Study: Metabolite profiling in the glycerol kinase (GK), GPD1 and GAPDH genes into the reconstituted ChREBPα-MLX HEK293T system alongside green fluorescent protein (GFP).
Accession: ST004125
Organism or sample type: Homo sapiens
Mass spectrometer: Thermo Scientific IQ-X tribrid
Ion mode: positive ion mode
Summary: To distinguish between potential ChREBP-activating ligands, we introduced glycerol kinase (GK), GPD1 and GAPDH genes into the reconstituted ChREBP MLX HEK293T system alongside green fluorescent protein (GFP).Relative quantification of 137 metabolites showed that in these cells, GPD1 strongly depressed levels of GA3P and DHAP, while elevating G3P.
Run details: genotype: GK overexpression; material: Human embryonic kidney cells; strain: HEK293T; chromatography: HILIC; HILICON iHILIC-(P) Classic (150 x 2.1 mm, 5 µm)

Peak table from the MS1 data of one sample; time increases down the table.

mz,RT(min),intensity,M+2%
870.154,6.96,6.4e5,27
126.028,6.96,4.2e5,-
995.168,6.96,4.1e5,34
380.113,6.96,3.3e5,-
370.096,6.96,2.1e5,-
127.019,6.96,1.4e5,-
307.119,6.96,3.2e4,-
98.060,6.99,9.0e4,-
359.204,6.99,3.2e4,-
249.108,7.01,8.0e4,-
320.146,7.01,6.5e4,-
238.075,7.01,5.5e4,-
119.720,7.01,5.5e4,-
330.123,7.01,3.1e4,-
234.097,7.03,5.9e5,-
197.104,7.03,3.4e5,-
214.091,7.03,2.8e5,-
308.115,7.03,1.5e5,-
977.740,7.03,1.4e5,-
782.796,7.03,1.2e5,-
405.144,7.03,1.2e5,-
458.225,7.03,1.1e5,-
246.182,7.03,7.4e4,-
977.491,7.03,7.4e4,-
236.059,7.03,6.5e4,-
97.076,7.03,5.7e4,-
175.072,7.03,5.6e4,-
75.057,7.03,5.5e4,-
414.272,7.03,5.2e4,-
120.413,7.03,5.1e4,-
214.100,7.03,4.6e4,-
180.077,7.03,4.0e4,-
130.086,7.06,6.0e5,-
148.097,7.06,5.4e5,-
196.064,7.06,4.8e5,-
194.085,7.06,3.5e5,-
241.130,7.06,3.4e5,-
171.077,7.06,3.0e5,-
596.217,7.06,2.6e5,-
781.994,7.06,1.4e5,-
190.082,7.06,1.3e5,-
782.596,7.06,1.3e5,-
782.194,7.06,1.2e5,-
176.128,7.06,1.2e5,-
179.037,7.06,9.2e4,-
189.100,7.06,7.4e4,-
384.151,7.06,7.0e4,-
173.056,7.06,5.4e4,-
428.262,7.06,5.3e4,-
407.134,7.06,4.2e4,-
193.064,7.08,5.3e5,-
265.031,7.08,4.9e5,9
258.110,7.08,4.3e5,-
120.072,7.08,3.3e5,-
368.157,7.08,3.0e5,-
249.037,7.08,2.9e5,-
233.063,7.08,2.3e5,-
422.107,7.08,2.1e5,-
276.119,7.08,1.9e5,-
290.064,7.08,1.6e5,-
782.395,7.08,1.3e5,-
359.229,7.08,1.2e5,-
382.173,7.08,1.1e5,-
228.113,7.08,9.9e4,-
198.088,7.08,9.8e4,-
344.148,7.08,8.7e4,-
406.133,7.08,7.6e4,-
289.052,7.08,7.4e4,-
274.090,7.08,7.3e4,-
247.129,7.08,6.2e4,-
300.119,7.08,5.9e4,-
190.119,7.08,5.8e4,-
343.170,7.08,5.3e4,-
290.171,7.08,5.3e4,-
279.048,7.08,4.2e4,-
219.027,7.11,4.1e5,-
206.048,7.11,3.7e5,-
298.097,7.11,2.5e5,-
400.256,7.11,2.1e5,-
346.048,7.11,1.5e5,-
157.097,7.11,1.3e5,-
209.069,7.11,1.2e5,-
168.066,7.11,1.1e5,-
302.135,7.11,1.0e5,-
346.161,7.11,9.3e4,-
228.110,7.11,9.1e4,-
341.219,7.11,9.1e4,-
167.082,7.11,7.2e4,-
369.225,7.11,7.2e4,-
101.060,7.11,6.1e4,-
310.107,7.11,5.6e4,-
97.029,7.11,5.0e4,-
370.136,7.11,4.6e4,-
236.113,7.11,4.3e4,-
283.123,7.11,3.5e4,-
378.151,7.11,3.2e4,-
155.082,7.11,3.2e4,-
389.215,7.14,3.6e5,-
266.056,7.14,3.2e5,-
234.077,7.14,2.9e5,-
